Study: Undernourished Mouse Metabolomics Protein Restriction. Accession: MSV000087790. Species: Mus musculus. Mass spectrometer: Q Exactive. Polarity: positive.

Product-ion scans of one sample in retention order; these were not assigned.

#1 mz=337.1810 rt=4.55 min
79.0555 | 1
96.0821 | 3
122.0617 | 1
124.0775 | 18
136.0777 | 56
164.0729 | 100
182.0837 | 71
196.1003 | 2
214.1100 | 1
319.1145 | 1

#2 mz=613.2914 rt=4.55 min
81.0709 | 19
86.0976 | 31
126.0238 | 100
157.1031 | 18
199.1509 | 22
209.1356 | 28
337.2570 | 30
462.2733 | 75
480.2835 | 52
498.2956 | 30

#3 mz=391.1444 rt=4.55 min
107.0505 | 29
121.0663 | 23
137.0618 | 20
149.0618 | 73
151.0410 | 100
161.0619 | 40
178.0648 | 35
179.0728 | 22
195.0678 | 54
196.0762 | 17

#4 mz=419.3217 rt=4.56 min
57.0709 | 43
71.0865 | 100
85.1023 | 58
124.0777 | 4
127.1499 | 5
149.0254 | 84
168.1031 | 3
210.1149 | 8
249.1156 | 4
252.8747 | 3

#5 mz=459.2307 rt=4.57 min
97.0410 | 4
120.0823 | 4
124.0774 | 26
138.0933 | 8
139.0521 | 4
157.0632 | 9
180.1045 | 100
244.1000 | 8
290.1051 | 4
303.1743 | 48

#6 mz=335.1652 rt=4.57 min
74.8946 | 5
122.0617 | 21
126.0931 | 18
136.0776 | 68
164.0730 | 100
181.1676 | 6
182.0838 | 86
203.1438 | 6

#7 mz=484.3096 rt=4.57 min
67.0553 | 5
83.0615 | 13
93.0461 | 7
95.0617 | 12
110.0728 | 100
156.0788 | 14
420.2929 | 5
438.3001 | 5
466.2935 | 6
484.3083 | 90

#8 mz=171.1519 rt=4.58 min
55.0553 | 19
72.0454 | 100
83.0868 | 27
89.0722 | 75
89.9412 | 6
100.1135 | 5
111.0822 | 7
130.9688 | 5
148.9794 | 8
171.1516 | 79

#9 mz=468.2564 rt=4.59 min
211.1259 | 17
212.1340 | 11
225.1414 | 13
269.1319 | 9
270.1405 | 9
271.1472 | 9
285.1634 | 43
343.1691 | 17
344.1774 | 100
468.2554 | 62

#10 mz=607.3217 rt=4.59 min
152.0730 | 13
271.1478 | 21
299.1420 | 17
331.1696 | 25
343.1693 | 33
358.1574 | 22
359.1645 | 100
482.2345 | 50
589.3113 | 15
607.3225 | 12

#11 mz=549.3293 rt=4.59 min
93.0712 | 15
126.0237 | 100
133.1032 | 16
157.1034 | 17
159.1188 | 19
183.1194 | 15
335.2427 | 36
460.2579 | 29
478.2689 | 47
496.2809 | 56

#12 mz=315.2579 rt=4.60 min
55.0552 | 17
69.0708 | 34
79.0552 | 20
81.0710 | 29
93.0712 | 34
121.1028 | 64
139.1137 | 50
185.1205 | 17
203.1306 | 100
259.1935 | 32

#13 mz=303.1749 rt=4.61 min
96.0820 | 4
120.0825 | 10
121.0898 | 6
124.0775 | 35
138.0933 | 11
180.1045 | 100
229.1371 | 8
257.1318 | 36
285.1274 | 10
303.1740 | 7

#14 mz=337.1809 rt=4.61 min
79.0555 | 2
96.0821 | 3
124.0774 | 21
136.0776 | 53
164.0728 | 100
182.0837 | 84
196.0995 | 2

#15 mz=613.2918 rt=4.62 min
126.0236 | 100
145.1034 | 18
157.1032 | 18
159.1190 | 17
209.1352 | 21
227.1458 | 20
337.2561 | 29
462.2729 | 84
480.2841 | 55
498.2952 | 37

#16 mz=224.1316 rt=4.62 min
58.0662 | 14
60.0818 | 8
79.0553 | 22
91.0554 | 19
93.0712 | 78
113.9654 | 5
119.0509 | 8
121.0665 | 20
165.0569 | 36
224.1310 | 100

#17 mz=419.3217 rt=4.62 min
57.0709 | 51
71.0865 | 100
85.1023 | 53
120.0823 | 4
121.0302 | 4
149.0255 | 75
204.9724 | 3
229.7617 | 4
294.1389 | 4
295.1424 | 10

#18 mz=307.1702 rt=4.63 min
96.0821 | 7
124.0775 | 70
126.0926 | 8
136.0777 | 69
138.0933 | 48
152.0726 | 19
164.0729 | 100
166.0887 | 20
182.0840 | 37
184.0995 | 10

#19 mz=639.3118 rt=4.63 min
124.0770 | 8
162.0935 | 9
180.1043 | 12
345.1485 | 100
359.1654 | 13
454.2039 | 8
470.2330 | 13
497.2251 | 16
621.2999 | 12
639.3113 | 10

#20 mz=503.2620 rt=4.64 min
94.0663 | 4
107.0508 | 26
136.0778 | 5
138.0934 | 28
154.0882 | 6
200.1094 | 6
254.1207 | 6
272.1316 | 100
366.1759 | 20
503.2625 | 8

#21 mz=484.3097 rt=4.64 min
83.0614 | 14
95.0616 | 18
108.0460 | 13
110.0727 | 100
136.0776 | 17
156.0788 | 25
168.0678 | 13
182.0840 | 19
349.1441 | 19
484.3086 | 93

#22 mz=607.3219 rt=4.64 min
110.0616 | 11
152.0729 | 10
271.1477 | 15
331.1693 | 16
343.1703 | 12
358.1561 | 12
359.1646 | 100
464.2242 | 11
482.2340 | 24
589.3096 | 10

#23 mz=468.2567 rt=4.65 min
211.1260 | 18
212.1337 | 9
225.1414 | 16
269.1324 | 7
270.1393 | 9
271.1476 | 8
285.1638 | 38
343.1688 | 17
344.1773 | 100
468.2558 | 70

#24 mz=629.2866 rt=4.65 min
86.0976 | 31
126.0238 | 100
145.1029 | 24
159.1190 | 22
171.1192 | 20
197.1347 | 22
199.1512 | 20
307.2477 | 19
478.2682 | 85
496.2799 | 21

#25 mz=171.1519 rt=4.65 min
55.0553 | 28
72.0454 | 100
83.0866 | 36
89.0722 | 89
89.9411 | 6
100.1134 | 8
111.0821 | 9
130.9686 | 8
148.9790 | 7
171.1515 | 93

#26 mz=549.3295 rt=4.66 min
95.0867 | 13
105.0713 | 12
107.0871 | 12
126.0238 | 100
159.1189 | 15
335.2412 | 18
353.2534 | 13
460.2563 | 26
478.2702 | 35
496.2789 | 46

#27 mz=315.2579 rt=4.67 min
69.0709 | 28
81.0710 | 21
93.0715 | 25
95.0867 | 13
97.0663 | 16
97.1026 | 16
121.1027 | 53
139.1141 | 43
203.1306 | 100
259.1945 | 32

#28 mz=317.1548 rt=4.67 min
106.0666 | 15
132.0828 | 8
134.0619 | 16
136.0777 | 18
148.0778 | 100
166.0886 | 69
176.0731 | 9
194.0839 | 66
271.1476 | 20
299.1430 | 13

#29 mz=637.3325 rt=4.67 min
106.0666 | 11
148.0778 | 100
166.0886 | 88
176.0731 | 6
194.0839 | 35
273.1635 | 16
291.1745 | 7
301.1587 | 30
319.1695 | 69
345.1492 | 9

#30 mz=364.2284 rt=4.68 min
106.0665 | 10
134.0620 | 9
148.0777 | 100
166.0886 | 89
176.0730 | 6
194.0839 | 39
273.1635 | 19
291.1740 | 6
301.1586 | 38
319.1695 | 44

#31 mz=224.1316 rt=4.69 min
58.0661 | 13
60.0818 | 9
79.0553 | 24
91.0556 | 19
93.0712 | 63
119.0510 | 9
121.0666 | 18
164.0727 | 20
165.0568 | 34
224.1311 | 100

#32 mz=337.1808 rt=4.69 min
96.0820 | 2
122.0625 | 2
124.0774 | 24
125.0614 | 2
136.0777 | 57
164.0729 | 100
182.0837 | 81
196.0998 | 4

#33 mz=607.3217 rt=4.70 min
152.0725 | 12
271.1481 | 17
331.1698 | 21
343.1710 | 14
358.1559 | 16
359.1649 | 100
464.2244 | 11
482.2351 | 28
483.2408 | 15
589.3076 | 13

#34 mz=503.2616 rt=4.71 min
94.0662 | 5
107.0507 | 37
138.0933 | 39
154.0885 | 12
212.1102 | 4
254.1214 | 7
260.1300 | 8
272.1315 | 100
366.1754 | 28
503.2585 | 6

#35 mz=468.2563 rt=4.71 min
110.0730 | 17
211.1254 | 19
212.1340 | 9
225.1416 | 11
269.1325 | 8
271.1477 | 13
285.1635 | 46
343.1689 | 18
344.1775 | 100
468.2552 | 53

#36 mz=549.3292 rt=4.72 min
93.0712 | 15
126.0237 | 100
157.1033 | 22
159.1190 | 15
335.2396 | 32
353.2521 | 15
460.2578 | 32
478.2673 | 61
496.2830 | 24
514.2845 | 22

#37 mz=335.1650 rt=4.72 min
122.0617 | 5
173.0732 | 5
201.1414 | 5
212.1097 | 4
228.0912 | 5
229.1366 | 33
257.1318 | 100
259.1472 | 6
285.1271 | 12
303.1379 | 77

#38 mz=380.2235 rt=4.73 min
122.0622 | 3
138.0936 | 3
173.0732 | 3
201.1413 | 3
212.1092 | 3
229.1368 | 24
257.1318 | 90
259.1485 | 5
285.1269 | 9
303.1379 | 100

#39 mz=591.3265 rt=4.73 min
136.0775 | 17
137.0615 | 45
211.1261 | 24
225.1419 | 17
271.1469 | 18
285.1640 | 40
343.1696 | 75
344.1777 | 100
467.2485 | 18
591.3262 | 61

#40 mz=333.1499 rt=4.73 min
198.0815 | 12
203.1306 | 12
213.1061 | 20
226.0770 | 38
229.0999 | 13
240.0927 | 11
241.1005 | 91
255.1158 | 20
283.1113 | 100
301.1226 | 59

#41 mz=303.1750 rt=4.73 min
96.0821 | 6
120.0825 | 9
121.0903 | 7
124.0775 | 31
138.0933 | 12
180.1044 | 100
229.1366 | 19
257.1319 | 55
285.1269 | 7
303.1741 | 6

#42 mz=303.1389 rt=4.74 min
96.0821 | 5
120.0825 | 9
121.0903 | 6
124.0775 | 28
138.0933 | 10
180.1044 | 100
229.1366 | 17
257.1318 | 54
285.1272 | 8
303.1379 | 14

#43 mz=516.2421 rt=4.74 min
96.0821 | 13
124.0774 | 100
126.0237 | 15
138.0932 | 26
273.1279 | 13
333.1486 | 22
375.1581 | 13
393.1708 | 17
470.2346 | 17
516.2412 | 40

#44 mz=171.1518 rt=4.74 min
55.0553 | 25
72.0454 | 100
83.0867 | 29
89.0722 | 79
100.1134 | 8
111.0820 | 5
125.0977 | 5
130.9679 | 6
148.9793 | 6
171.1516 | 81

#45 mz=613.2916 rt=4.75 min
107.0870 | 19
126.0237 | 100
145.1031 | 17
159.1193 | 18
209.1352 | 21
319.2455 | 18
337.2570 | 25
462.2736 | 94
480.2832 | 42
498.2932 | 31

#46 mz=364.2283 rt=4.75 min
106.0665 | 10
124.0775 | 7
134.0617 | 7
148.0777 | 100
166.0885 | 82
194.0839 | 37
273.1633 | 19
291.1743 | 6
301.1585 | 41
319.1693 | 45

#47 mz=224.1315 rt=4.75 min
58.0662 | 13
60.0819 | 9
79.0553 | 25
91.0556 | 21
93.0712 | 68
113.9653 | 7
119.0509 | 9
121.0666 | 20
165.0570 | 35
224.1312 | 100

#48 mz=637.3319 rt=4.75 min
106.0666 | 8
124.0773 | 7
134.0621 | 6
148.0777 | 100
166.0886 | 80
176.0729 | 6
194.0839 | 32
273.1633 | 12
301.1587 | 25
319.1694 | 57

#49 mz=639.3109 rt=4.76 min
148.0777 | 57
149.0811 | 22
166.0886 | 52
167.0919 | 18
180.1049 | 15
194.0838 | 21
302.1614 | 13
319.1695 | 23
320.1728 | 24
345.1492 | 100

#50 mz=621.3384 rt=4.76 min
124.0775 | 24
138.0933 | 10
180.1044 | 100
229.1367 | 22
257.1319 | 62
303.1379 | 67
303.1744 | 43
346.1956 | 11
373.1819 | 13
464.2242 | 10

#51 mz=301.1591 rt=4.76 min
106.0665 | 10
122.0617 | 6
124.0774 | 15
135.0700 | 7
148.0777 | 100
149.0856 | 6
180.1041 | 14
273.1633 | 17
283.1125 | 6
301.1588 | 11

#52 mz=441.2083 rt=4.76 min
89.0398 | 4
89.1087 | 2
117.0351 | 19
145.0305 | 59
149.0619 | 5
177.0571 | 100
248.1318 | 2
265.1582 | 33
291.1380 | 4
441.2077 | 3

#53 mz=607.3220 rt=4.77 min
180.1043 | 10
271.1473 | 20
299.1432 | 12
331.1695 | 16
343.1699 | 23
358.1567 | 13
359.1643 | 100
464.2242 | 9
482.2358 | 18
483.2466 | 12

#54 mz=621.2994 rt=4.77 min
124.0775 | 25
180.1043 | 100
229.1365 | 20
257.1318 | 69
303.1378 | 73
303.1742 | 44
346.1956 | 21
373.1805 | 56
464.2253 | 21
589.3100 | 24

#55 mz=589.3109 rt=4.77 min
136.0777 | 26
164.0728 | 20
180.1042 | 5
211.1259 | 11
225.1416 | 8
283.1482 | 4
343.1697 | 100
464.2242 | 7
465.2311 | 4
589.3093 | 18

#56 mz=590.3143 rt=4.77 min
136.0777 | 27
164.0728 | 22
180.1044 | 6
211.1256 | 11
225.1413 | 9
343.1697 | 100
344.1731 | 46
465.2291 | 7
466.2389 | 6
590.3129 | 14

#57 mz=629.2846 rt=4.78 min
126.0237 | 100
145.1033 | 17
197.1352 | 27
253.1987 | 19
307.2466 | 19
381.1254 | 18
478.2681 | 95
496.2795 | 30
514.2913 | 26
629.2811 | 43

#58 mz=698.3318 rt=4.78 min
136.0776 | 23
180.1042 | 23
224.1338 | 30
225.1416 | 100
265.1370 | 16
283.1481 | 58
301.1586 | 21
325.1586 | 21
450.1752 | 61
698.3311 | 68

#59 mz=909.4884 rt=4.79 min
136.0777 | 19
164.0728 | 19
180.1045 | 6
211.1258 | 6
225.1417 | 6
283.1475 | 4
343.1696 | 100
344.1729 | 4
466.2409 | 4
591.3255 | 43

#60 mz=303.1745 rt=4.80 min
120.0825 | 10
121.0905 | 6
124.0775 | 32
138.0934 | 10
180.1045 | 100
229.1365 | 9
243.1160 | 10
257.1320 | 32
285.1272 | 35
303.1746 | 6

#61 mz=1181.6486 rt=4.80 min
136.0777 | 20
164.0727 | 24
180.1045 | 6
211.1258 | 6
225.1423 | 6
283.1476 | 5
343.1697 | 100
344.1723 | 9
591.3259 | 35
1053.3787 | 2

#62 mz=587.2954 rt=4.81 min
136.0776 | 26
164.0731 | 25
180.1047 | 6
211.1263 | 13
225.1415 | 8
283.1469 | 5
343.1697 | 100
464.2273 | 7
465.2311 | 15
587.2937 | 23

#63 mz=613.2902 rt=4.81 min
126.0237 | 100
145.1033 | 19
157.1035 | 19
199.1509 | 22
209.1356 | 30
319.2456 | 22
337.2571 | 29
462.2733 | 98
480.2845 | 63
498.2955 | 34

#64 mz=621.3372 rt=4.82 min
299.1433 | 22
333.1885 | 15
346.1958 | 29
348.2121 | 11
373.1805 | 100
464.2235 | 31
465.2326 | 18
496.2507 | 15
497.2591 | 14
589.3100 | 35

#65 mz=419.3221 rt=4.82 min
57.0709 | 60
71.0865 | 100
85.1024 | 51
122.8492 | 3
127.1499 | 7
149.0255 | 83
162.0236 | 4
237.8602 | 3
240.8545 | 3
318.9689 | 3

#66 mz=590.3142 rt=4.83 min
136.0777 | 25
164.0728 | 20
180.1046 | 5
211.1257 | 8
225.1417 | 8
343.1697 | 100
344.1728 | 29
465.2298 | 4
466.2418 | 5
590.3130 | 12

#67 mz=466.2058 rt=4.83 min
81.0711 | 2
110.0730 | 2
120.0826 | 8
121.0901 | 3
124.0775 | 24
138.0933 | 6
162.0929 | 3
180.1045 | 100
303.1400 | 2
303.1742 | 32

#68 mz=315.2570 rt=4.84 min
69.0711 | 43
81.0709 | 35
93.0710 | 28
97.1025 | 26
121.1029 | 63
139.1138 | 68
203.1305 | 100
227.1210 | 31
259.1945 | 39
287.1427 | 24

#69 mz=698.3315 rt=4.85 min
136.0778 | 27
180.1041 | 18
224.1340 | 25
225.1416 | 100
265.1372 | 23
283.1476 | 64
301.1588 | 20
325.1593 | 20
450.1758 | 62
698.3300 | 79

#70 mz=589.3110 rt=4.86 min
136.0777 | 21
164.0729 | 16
180.1045 | 4
211.1262 | 8
225.1419 | 6
283.1478 | 4
343.1697 | 100
464.2263 | 5
465.2307 | 3
589.3101 | 23

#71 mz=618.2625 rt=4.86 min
93.0348 | 8
153.0567 | 19
253.0891 | 23
285.1165 | 12
313.1116 | 27
327.1259 | 16
341.1067 | 10
355.1226 | 10
373.1329 | 100
385.1338 | 29

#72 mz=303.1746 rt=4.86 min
96.0821 | 4
120.0826 | 9
121.0903 | 6
124.0775 | 35
138.0933 | 9
180.1044 | 100
229.1373 | 6
257.1320 | 17
285.1269 | 16
303.1745 | 5

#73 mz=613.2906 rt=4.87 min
126.0237 | 100
157.1031 | 18
159.1190 | 20
209.1353 | 24
227.1460 | 18
319.2465 | 18
337.2575 | 27
462.2733 | 80
480.2838 | 59
498.2959 | 28

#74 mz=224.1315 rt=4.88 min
58.0662 | 14
60.0819 | 8
79.0553 | 26
91.0555 | 19
93.0712 | 68
95.0504 | 6
119.0507 | 8
121.0665 | 23
165.0570 | 39
224.1312 | 100

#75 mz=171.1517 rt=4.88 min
55.0552 | 18
72.0454 | 100
83.0867 | 27
89.0722 | 90
89.9413 | 4
93.0709 | 4
100.1136 | 7
130.9682 | 7
148.9790 | 4
171.1516 | 84

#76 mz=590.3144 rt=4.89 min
136.0777 | 29
164.0729 | 22
180.1044 | 5
211.1257 | 10
225.1415 | 7
283.1471 | 4
343.1696 | 100
344.1729 | 30
466.2371 | 4
590.3135 | 13

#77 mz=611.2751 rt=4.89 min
126.0237 | 100
157.1032 | 19
208.0667 | 22
209.1347 | 20
317.2303 | 21
335.2412 | 49
460.2585 | 44
478.2687 | 79
496.2795 | 27
514.2900 | 41

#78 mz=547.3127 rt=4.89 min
93.0710 | 11
126.0237 | 100
208.0669 | 18
209.1354 | 19
333.2265 | 27
351.2364 | 25
458.2426 | 17
476.2517 | 35
494.2628 | 28
512.2743 | 17

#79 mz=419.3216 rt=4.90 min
57.0709 | 47
71.0865 | 100
85.1024 | 51
124.0771 | 3
127.1497 | 4
149.0254 | 77
222.7507 | 3
222.7717 | 3
278.1047 | 4
349.2099 | 3

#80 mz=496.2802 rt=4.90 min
81.0710 | 39
84.0456 | 40
93.0711 | 40
130.0517 | 64
145.1035 | 34
184.0760 | 51
255.2144 | 54
279.2151 | 40
297.2252 | 100
315.2383 | 38

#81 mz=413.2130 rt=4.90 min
96.0821 | 8
107.0507 | 25
124.0775 | 69
136.0774 | 14
164.0727 | 23
166.0884 | 10
182.0836 | 20
254.1211 | 9
272.1317 | 100
290.1428 | 18

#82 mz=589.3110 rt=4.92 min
136.0776 | 23
164.0729 | 17
180.1046 | 5
211.1257 | 11
225.1418 | 7
283.1475 | 3
343.1697 | 100
464.2242 | 5
465.2330 | 4
589.3102 | 21

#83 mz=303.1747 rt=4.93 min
96.0820 | 4
120.0825 | 9
121.0904 | 6
124.0775 | 33
138.0931 | 11
180.1044 | 100
229.1373 | 5
257.1319 | 18
285.1274 | 10
303.1740 | 6

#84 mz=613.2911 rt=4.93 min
126.0237 | 100
157.1033 | 23
159.1192 | 18
209.1352 | 30
227.1461 | 22
319.2460 | 19
337.2568 | 27
462.2733 | 94
480.2842 | 52
498.2956 | 32

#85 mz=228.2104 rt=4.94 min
72.0818 | 100
105.9364 | 25
124.0779 | 87
156.1406 | 44
163.9429 | 39
164.1104 | 38
181.9536 | 35
183.1520 | 63
192.1045 | 56
210.1158 | 72

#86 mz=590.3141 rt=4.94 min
136.0777 | 22
164.0727 | 19
180.1045 | 7
211.1261 | 7
225.1421 | 6
343.1696 | 100
344.1731 | 32
465.2273 | 5
466.2364 | 5
590.3135 | 10

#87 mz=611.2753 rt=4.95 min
126.0238 | 100
183.1195 | 19
208.0665 | 22
235.1505 | 20
317.2302 | 22
335.2423 | 41
460.2571 | 36
478.2686 | 77
496.2782 | 24
514.2913 | 54

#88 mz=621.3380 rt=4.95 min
299.1432 | 24
301.1590 | 15
333.1880 | 26
346.1956 | 60
348.2115 | 17
373.1804 | 100
464.2249 | 54
465.2325 | 21
496.2509 | 16
589.3098 | 73

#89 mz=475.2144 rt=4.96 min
214.1491 | 5
227.1208 | 5
241.1362 | 8
242.1446 | 4
269.1317 | 7
273.1627 | 13
283.1488 | 6
285.1646 | 5
301.1588 | 73
329.1538 | 100

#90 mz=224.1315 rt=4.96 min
58.0662 | 16
60.0819 | 9
79.0553 | 24
91.0555 | 20
93.0712 | 72
95.0504 | 6
119.0509 | 10
121.0665 | 24
165.0569 | 38
224.1312 | 100

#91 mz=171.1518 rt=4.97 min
55.0552 | 21
72.0454 | 100
83.0866 | 26
89.0721 | 93
89.9414 | 3
100.1137 | 7
111.0817 | 4
130.9681 | 4
148.9797 | 5
171.1516 | 84

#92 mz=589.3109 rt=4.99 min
136.0776 | 23
164.0728 | 18
180.1041 | 4
211.1256 | 9
225.1412 | 7
283.1475 | 4
343.1696 | 100
464.2242 | 7
465.2300 | 3
589.3096 | 20

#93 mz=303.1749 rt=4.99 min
96.0821 | 5
120.0823 | 10
121.0903 | 5
124.0775 | 35
138.0932 | 9
180.1044 | 100
229.1362 | 5
257.1319 | 15
285.1272 | 6
303.1744 | 8

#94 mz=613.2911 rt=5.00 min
126.0237 | 100
157.1035 | 18
159.1192 | 17
209.1355 | 27
227.1467 | 19
319.2470 | 17
337.2567 | 26
462.2732 | 85
480.2842 | 44
498.2950 | 28

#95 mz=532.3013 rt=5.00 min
55.0552 | 9
126.0237 | 100
157.1035 | 12
159.1190 | 8
169.1034 | 8
197.1353 | 10
208.0667 | 20
335.2412 | 27
460.2572 | 32
478.2687 | 55

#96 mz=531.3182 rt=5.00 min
95.0868 | 6
108.0127 | 9
119.0871 | 7
126.0238 | 100
157.1034 | 7
208.0661 | 6
335.2425 | 7
460.2570 | 8
478.2690 | 25
496.2794 | 18

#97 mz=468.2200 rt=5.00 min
139.0526 | 6
180.1047 | 9
211.1257 | 9
225.1411 | 6
269.1320 | 6
271.1476 | 7
285.1646 | 18
343.1689 | 6
344.1773 | 32
345.1489 | 100

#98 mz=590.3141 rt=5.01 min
136.0776 | 29
164.0729 | 22
180.1045 | 7
211.1261 | 7
225.1404 | 5
343.1695 | 100
344.1725 | 44
464.2272 | 5
465.2277 | 5
590.3123 | 16

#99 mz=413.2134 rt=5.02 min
107.0504 | 26
124.0776 | 79
126.0930 | 18
136.0774 | 38
138.0932 | 14
164.0730 | 69
166.0886 | 16
182.0838 | 43
272.1320 | 100
290.1423 | 25

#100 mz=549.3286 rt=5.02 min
81.0710 | 14
105.0716 | 16
119.0872 | 14
126.0237 | 97
157.1032 | 14
197.1351 | 21
335.2411 | 19
460.2571 | 22
478.2685 | 100
496.2793 | 18

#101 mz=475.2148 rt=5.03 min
122.0615 | 7
162.0938 | 5
214.1504 | 5
241.1369 | 10
269.1327 | 6
273.1630 | 11
283.1484 | 6
285.1643 | 5
301.1587 | 73
329.1538 | 100

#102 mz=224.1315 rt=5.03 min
58.0662 | 15
60.0819 | 12
79.0553 | 24
91.0555 | 23
93.0712 | 77
113.9653 | 6
119.0508 | 10
121.0667 | 27
165.0570 | 40
224.1313 | 100

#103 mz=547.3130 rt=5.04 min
81.0709 | 14
93.0712 | 25
95.0868 | 32
105.0715 | 16
107.0870 | 13
126.0237 | 100
133.1030 | 13
145.1029 | 15
387.2577 | 57
512.2742 | 92

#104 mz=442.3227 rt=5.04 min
81.0711 | 13
93.0710 | 14
95.0869 | 20
133.1030 | 12
157.1037 | 15
159.1191 | 13
335.2411 | 15
353.2520 | 64
371.2626 | 100
389.2738 | 27

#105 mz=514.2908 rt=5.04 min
81.0711 | 12
93.0715 | 11
95.0871 | 11
105.0714 | 12
126.0236 | 100
133.1033 | 11
159.1193 | 11
335.2407 | 14
353.2523 | 11
478.2681 | 42

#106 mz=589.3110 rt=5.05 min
136.0776 | 19
164.0730 | 17
180.1047 | 4
211.1261 | 8
225.1423 | 7
283.1481 | 5
297.1261 | 3
343.1697 | 100
464.2266 | 5
589.3083 | 20

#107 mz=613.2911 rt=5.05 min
126.0237 | 100
157.1035 | 22
159.1191 | 21
209.1354 | 28
227.1466 | 20
319.2461 | 19
337.2564 | 27
462.2732 | 97
480.2842 | 47
498.2952 | 30

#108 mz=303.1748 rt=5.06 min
96.0821 | 4
120.0825 | 9
121.0904 | 6
124.0775 | 32
138.0932 | 10
180.1044 | 100
229.1367 | 3
257.1314 | 13
285.1274 | 5
303.1742 | 8

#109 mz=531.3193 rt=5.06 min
93.0712 | 8
95.0871 | 8
107.0869 | 8
108.0129 | 9
126.0237 | 100
145.1031 | 8
388.2599 | 8
478.2688 | 27
496.2799 | 20
514.2894 | 8

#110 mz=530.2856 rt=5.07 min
81.0711 | 19
93.0712 | 31
95.0868 | 31
105.0715 | 19
107.0872 | 22
109.1029 | 14
126.0237 | 100
133.1030 | 12
387.2583 | 68
512.2754 | 55

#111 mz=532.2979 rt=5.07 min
107.0869 | 10
108.0129 | 9
126.0237 | 100
157.1036 | 10
159.1194 | 11
335.2423 | 15
460.2581 | 16
478.2687 | 44
479.2715 | 10
496.2800 | 12

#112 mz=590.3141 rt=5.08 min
136.0776 | 34
164.0727 | 23
180.1056 | 4
211.1257 | 10
225.1418 | 10
283.1488 | 5
343.1699 | 100
344.1727 | 40
465.2317 | 4
590.3138 | 15

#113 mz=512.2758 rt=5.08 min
81.0710 | 17
93.0711 | 19
95.0867 | 21
105.0714 | 22
119.0869 | 18
126.0237 | 100
145.1033 | 13
147.1191 | 14
387.2586 | 25
512.2742 | 13

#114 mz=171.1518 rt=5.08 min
55.0552 | 22
72.0454 | 100
83.0866 | 25
89.0721 | 87
100.1133 | 6
109.1031 | 3
144.8656 | 3
171.1516 | 79

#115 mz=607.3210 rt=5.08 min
86.0976 | 18
120.0824 | 17
124.0778 | 8
136.0775 | 7
180.1045 | 20
273.1628 | 11
301.1585 | 100
317.1533 | 57
359.1626 | 28
482.2347 | 13

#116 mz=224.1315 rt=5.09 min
58.0662 | 14
60.0818 | 9
79.0553 | 27
91.0555 | 21
93.0712 | 68
95.0504 | 7
119.0512 | 8
121.0667 | 21
165.0569 | 36
224.1312 | 100

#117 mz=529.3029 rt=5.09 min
81.0710 | 15
95.0867 | 15
105.0714 | 22
107.0871 | 21
126.0238 | 100
159.1187 | 15
448.2575 | 16
476.2533 | 29
494.2621 | 27
512.2736 | 37

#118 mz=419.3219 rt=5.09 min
57.0709 | 56
69.0708 | 5
71.0865 | 100
85.1023 | 54
127.1499 | 5
149.0256 | 84
224.8802 | 4
263.1675 | 3
295.1423 | 7
361.3131 | 4
